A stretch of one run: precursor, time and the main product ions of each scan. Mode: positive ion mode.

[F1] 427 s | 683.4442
major, > 15 %: 683.446. minor, ≤ 15 %: 89.061 / 121.066 / 133.089 / 177.115 / 247.211 / 291.236 / 337.112 / 338.114 / 359.232 / 365.145 / 366.148 / 367.150 / 385.186 / 386.190 / 680.415 / 680.916 / 681.432.

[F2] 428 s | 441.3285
major, > 15 %: 441.328. minor, ≤ 15 %: 89.061 / 93.071 / 109.103 / 119.087 / 121.067 / 121.105 / 125.101 / 133.093 / 151.115 / 191.110 / 247.213 / 264.274 / 282.287 / 285.195 / 415.189 / 433.205 / 434.206.

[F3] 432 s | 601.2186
major, > 15 %: 233.084 / 381.104 / 601.218. minor, ≤ 15 %: 89.061 / 105.035 / 133.088 / 149.064 / 163.082 / 177.117 / 234.088 / 261.118 / 365.145 / 381.021 / 382.107 / 383.109 / 479.179 / 480.182 / 599.375.

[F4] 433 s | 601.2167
major, > 15 %: 233.084 / 381.104 / 601.217. minor, ≤ 15 %: 89.061 / 133.088 / 149.065 / 163.080 / 177.115 / 234.086 / 261.115 / 365.143 / 382.106 / 383.110 / 409.137 / 421.135 / 479.178 / 480.183 / 599.369.

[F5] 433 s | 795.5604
major, > 15 %: 795.561. minor, ≤ 15 %: 89.061 / 133.090 / 177.116 / 792.608 / 793.546.

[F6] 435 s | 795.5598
major, > 15 %: 795.560. minor, ≤ 15 %: 133.088 / 177.117 / 792.613 / 793.542.

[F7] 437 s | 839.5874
major, > 15 %: 839.588. minor, ≤ 15 %: 89.060 / 133.089 / 177.117 / 835.635 / 836.639 / 837.571.

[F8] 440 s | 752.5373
major, > 15 %: 751.534 / 752.537.

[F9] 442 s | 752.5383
major, > 15 %: 751.535 / 752.538.

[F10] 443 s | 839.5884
major, > 15 %: 839.589. minor, ≤ 15 %: 133.089 / 836.642.

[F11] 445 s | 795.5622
major, > 15 %: 795.563. minor, ≤ 15 %: 133.089.

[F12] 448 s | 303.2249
major, > 15 %: 71.013 / 89.024. minor, ≤ 15 %: 90.028 / 99.009 / 145.090.

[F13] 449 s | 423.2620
major, > 15 %: 152.999 / 162.983 / 180.995 / 199.006. minor, ≤ 15 %: 134.987 / 181.998 / 237.059.

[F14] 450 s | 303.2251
major, > 15 %: 71.014 / 89.024 / 145.089. minor, ≤ 15 %: 90.028 / 99.011 / 117.021 / 131.089 / 146.090.

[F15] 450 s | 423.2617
major, > 15 %: 152.999 / 162.983 / 180.995 / 199.005. minor, ≤ 15 %: 89.061 / 133.089 / 134.987 / 181.998 / 237.059.

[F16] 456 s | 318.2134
major, > 15 %: 105.035 / 149.063 / 150.067 / 161.070 / 181.043 / 183.084 / 205.096 / 207.059 / 227.109 / 233.076 / 251.086 / 277.102 / 318.214. minor, ≤ 15 %: 106.040 / 163.030 / 189.048 / 225.070 / 296.201.

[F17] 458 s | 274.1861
major, > 15 %: 119.004 / 139.054 / 161.069 / 163.031 / 181.042 / 183.082 / 189.048 / 207.058 / 233.076 / 251.085 / 274.187. minor, ≤ 15 %: 100.994 / 126.045 / 137.013 / 145.021 / 148.060 / 182.073 / 225.067.

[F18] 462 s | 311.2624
major, > 15 %: 105.035 / 149.063 / 311.262. minor, ≤ 15 %: 95.083 / 105.072 / 135.119 / 215.029 / 303.190.

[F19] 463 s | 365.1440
major, > 15 %: 365.144. minor, ≤ 15 %: 105.044 / 133.105 / 152.997 / 189.044 / 207.058 / 251.087.

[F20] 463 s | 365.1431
major, > 15 %: 365.144. minor, ≤ 15 %: 89.023 / 95.088 / 105.035 / 215.026 / 237.188 / 243.107 / 251.052 / 251.085 / 363.249.

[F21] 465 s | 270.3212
major, > 15 %: 85.099 / 270.323. minor, ≤ 15 %: 71.085 / 95.086 / 105.035 / 119.087 / 163.032 / 207.057 / 251.086.

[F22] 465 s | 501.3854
major, > 15 %: 499.383 / 501.385. minor, ≤ 15 %: 498.287.

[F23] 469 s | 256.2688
major, > 15 %: 256.269. minor, ≤ 15 %: 83.087 / 88.075 / 102.092 / 116.107.

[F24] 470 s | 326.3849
major, > 15 %: 186.225 / 326.385. minor, ≤ 15 %: 184.209 / 187.229.

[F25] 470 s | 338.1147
major, > 15 %: 98.977 / 158.998 / 177.009 / 338.116. minor, ≤ 15 %: 280.269.

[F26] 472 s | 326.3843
major, > 15 %: 186.226 / 326.385. minor, ≤ 15 %: 184.209 / 185.213 / 187.228.

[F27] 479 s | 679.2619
major, > 15 %: 337.110 / 365.142 / 366.145 / 677.490. minor, ≤ 15 %: 133.087 / 184.077 / 338.113 / 367.145.

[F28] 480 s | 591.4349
major, > 15 %: 411.369 / 412.373 / 589.438. minor, ≤ 15 %: 413.376 / 429.380 / 591.443.

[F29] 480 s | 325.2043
major, > 15 %: 186.226 / 224.209 / 325.204. minor, ≤ 15 %: 81.071 / 95.088 / 137.000 / 251.084.

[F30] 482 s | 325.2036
major, > 15 %: 186.223 / 325.204. minor, ≤ 15 %: 109.103 / 121.100 / 131.092 / 197.018 / 224.203 / 269.139.

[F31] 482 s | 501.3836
major, > 15 %: 499.383 / 501.384. minor, ≤ 15 %: 498.372.

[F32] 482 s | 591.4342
major, > 15 %: 411.369 / 412.372 / 589.436. minor, ≤ 15 %: 413.375 / 429.382 / 591.439.

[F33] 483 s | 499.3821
major, > 15 %: 497.367 / 499.383. minor, ≤ 15 %: 89.060 / 119.087 / 121.066 / 133.088 / 147.120 / 165.093 / 177.114 / 289.254 / 315.186 / 333.283 / 440.204 / 441.213 / 442.218 / 496.269 / 496.334 / 497.286.

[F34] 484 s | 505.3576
major, > 15 %: 502.388 / 505.358. minor, ≤ 15 %: 87.046 / 101.058 / 123.118 / 156.075 / 157.101 / 165.093 / 186.088 / 201.166 / 225.117 / 265.156 / 337.170 / 377.202 / 501.382 / 503.287 / 503.342 / 503.390.

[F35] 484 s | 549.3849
major, > 15 %: 546.414 / 549.384. minor, ≤ 15 %: 107.088 / 133.088 / 155.072 / 156.077 / 184.074 / 186.088 / 233.081 / 315.213 / 337.111 / 338.113 / 545.412 / 547.370 / 547.414 / 547.497.

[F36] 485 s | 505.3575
major, > 15 %: 502.387 / 505.358. minor, ≤ 15 %: 93.073 / 101.061 / 109.102 / 119.088 / 127.038 / 156.077 / 159.122 / 186.089 / 193.125 / 199.103 / 321.247 / 337.163 / 501.386 / 502.323 / 503.337 / 503.389.

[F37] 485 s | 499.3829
major, > 15 %: 441.217 / 497.282 / 497.367 / 499.383. minor, ≤ 15 %: 89.060 / 121.066 / 133.088 / 177.115 / 315.185 / 329.090 / 385.154 / 386.155 / 442.219 / 496.271 / 496.353.

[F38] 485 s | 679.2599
major, > 15 %: 337.110 / 365.142 / 366.146 / 677.491. minor, ≤ 15 %: 184.076 / 338.114 / 367.146.

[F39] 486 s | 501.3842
major, > 15 %: 499.383 / 501.384. minor, ≤ 15 %: 165.093 / 386.156 / 442.217 / 498.283 / 498.372 / 499.294.

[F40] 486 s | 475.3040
major, > 15 %: 251.051 / 307.115 / 308.118 / 363.177 / 364.181. minor, ≤ 15 %: 107.087 / 109.103 / 123.119 / 135.119 / 139.005 / 147.120 / 149.134 / 185.010 / 252.055 / 365.185 / 419.244 / 472.341 / 473.336.

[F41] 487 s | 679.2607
major, > 15 %: 337.111 / 365.142 / 366.145. minor, ≤ 15 %: 184.075 / 338.112 / 367.151 / 514.419 / 677.493.

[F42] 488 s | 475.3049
major, > 15 %: 251.051 / 307.115 / 308.118 / 363.179 / 364.182. minor, ≤ 15 %: 95.087 / 119.088 / 133.103 / 139.004 / 147.117 / 161.135 / 252.054 / 365.188 / 419.240 / 420.248 / 472.338 / 472.374 / 473.335.

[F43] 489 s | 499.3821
major, > 15 %: 441.218 / 497.281 / 497.366 / 499.383. minor, ≤ 15 %: 89.060 / 107.085 / 109.101 / 133.088 / 175.111 / 213.077 / 269.140 / 329.090 / 385.155 / 442.220 / 465.337 / 496.353 / 497.205.

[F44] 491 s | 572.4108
major, > 15 %: 89.061 / 117.093 / 133.087 / 175.139 / 189.166 / 261.115 / 313.201 / 331.216 / 337.113 / 338.113 / 365.141 / 389.257 / 447.296 / 505.338 / 563.387 / 569.398 / 570.357 / 570.409.

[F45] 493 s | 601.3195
major, > 15 %: 315.102 / 545.257 / 601.320. minor, ≤ 15 %: 177.031 / 179.070 / 259.039 / 316.106 / 427.191 / 443.187 / 445.204 / 471.182 / 472.185 / 499.250 / 500.252 / 501.265 / 527.245 / 528.250 / 546.258.

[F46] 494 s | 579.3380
major, > 15 %: 180.993 / 235.004 / 244.989 / 263.000. minor, ≤ 15 %: 152.997 / 162.981 / 199.003 / 216.994 / 219.009 / 237.056 / 264.003 / 281.011 / 291.068 / 293.119 / 319.063 / 375.127 / 393.137 / 449.199.

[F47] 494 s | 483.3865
major, > 15 %: 481.283 / 481.372 / 483.386. minor, ≤ 15 %: 89.060 / 109.101 / 137.099 / 351.150 / 425.221 / 480.350 / 481.221.

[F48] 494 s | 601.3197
major, > 15 %: 179.071 / 259.039 / 315.102 / 527.246 / 545.256 / 601.319. minor, ≤ 15 %: 177.031 / 316.106 / 427.192 / 443.187 / 445.202 / 471.183 / 472.186 / 499.251 / 500.254 / 501.265 / 528.249 / 546.258.

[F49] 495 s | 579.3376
major, > 15 %: 180.993 / 235.004 / 244.988 / 263.000. minor, ≤ 15 %: 152.997 / 162.981 / 199.003 / 216.993 / 219.009 / 237.056 / 264.003 / 281.010 / 291.067 / 293.120 / 319.062 / 375.126 / 393.136 / 449.200.

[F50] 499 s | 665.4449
major, > 15 %: 325.204 / 365.142 / 445.320 / 663.399 / 663.471 / 663.900 / 665.444. minor, ≤ 15 %: 263.001 / 323.088 / 366.146 / 367.117 / 383.283 / 401.293 / 446.323 / 507.276 / 525.283 / 662.484 / 663.560.

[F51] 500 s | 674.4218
major, > 15 %: 337.111 / 365.141 / 674.421. minor, ≤ 15 %: 89.060 / 133.086 / 169.030 / 184.077 / 283.268 / 367.117 / 411.149 / 455.166 / 489.344 / 533.376 / 551.299 / 577.397 / 665.440 / 671.472 / 672.483.

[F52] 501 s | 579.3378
major, > 15 %: 180.992 / 235.004 / 244.990 / 262.999 / 357.265 / 437.236 / 577.392. minor, ≤ 15 %: 162.982 / 199.003 / 219.006 / 237.056 / 264.004 / 279.064 / 319.061 / 358.268 / 438.237 / 576.342 / 576.422.

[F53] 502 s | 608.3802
major, > 15 %: 608.380. minor, ≤ 15 %: 125.000 / 133.087 / 169.033 / 215.131 / 283.268 / 323.089 / 357.265 / 367.119 / 383.277 / 401.296 / 411.145 / 445.325 / 446.322 / 455.171 / 489.345 / 499.197 / 577.403.

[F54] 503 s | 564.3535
major, > 15 %: 564.353. minor, ≤ 15 %: 125.001 / 133.087 / 169.028 / 215.132 / 283.269 / 323.091 / 357.264 / 367.120 / 401.291 / 419.231 / 445.319 / 446.327 / 455.168 / 489.340 / 499.196 / 559.392 / 561.421.

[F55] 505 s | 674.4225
major, > 15 %: 337.109 / 365.140 / 674.419. minor, ≤ 15 %: 89.061 / 125.000 / 169.028 / 184.079 / 411.143 / 489.347 / 499.199 / 533.372 / 577.398 / 587.240 / 621.428 / 647.442 / 665.455 / 671.449 / 672.473.

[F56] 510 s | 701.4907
major, > 15 %: 701.489. minor, ≤ 15 %: 107.086 / 125.002 / 133.087 / 177.116 / 184.077 / 257.087 / 310.283 / 311.291 / 337.114 / 365.145 / 687.488 / 697.906 / 697.945 / 698.414 / 698.475 / 698.536 / 699.485.

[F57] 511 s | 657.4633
major, > 15 %: 657.463. minor, ≤ 15 %: 85.101 / 89.061 / 125.001 / 169.031 / 257.084 / 261.118 / 309.283 / 310.286 / 337.107 / 338.114 / 339.115 / 340.121 / 503.307 / 643.463 / 654.424 / 654.919 / 655.456.

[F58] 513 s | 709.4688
major, > 15 %: 365.140 / 401.293 / 709.471. minor, ≤ 15 %: 323.092 / 337.114 / 339.254 / 357.267 / 366.145 / 367.116 / 383.278 / 402.297 / 445.319 / 481.263 / 706.394 / 707.430 / 707.498 / 707.573 / 707.924.

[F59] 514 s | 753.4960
major, > 15 %: 753.497. minor, ≤ 15 %: 133.085 / 279.066 / 295.230 / 323.091 / 339.254 / 357.266 / 367.118 / 383.282 / 401.293 / 402.299 / 445.319 / 446.325 / 463.250 / 481.259 / 507.271 / 751.453 / 751.526.

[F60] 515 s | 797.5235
major, > 15 %: 797.523. minor, ≤ 15 %: 279.064 / 323.089 / 357.268 / 367.118 / 368.122 / 401.294 / 411.143 / 427.308 / 445.320 / 446.323 / 463.247 / 481.365 / 483.387 / 489.344 / 507.275 / 551.301 / 795.559.

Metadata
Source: Homo sapiens
Acquired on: maXis
Preparation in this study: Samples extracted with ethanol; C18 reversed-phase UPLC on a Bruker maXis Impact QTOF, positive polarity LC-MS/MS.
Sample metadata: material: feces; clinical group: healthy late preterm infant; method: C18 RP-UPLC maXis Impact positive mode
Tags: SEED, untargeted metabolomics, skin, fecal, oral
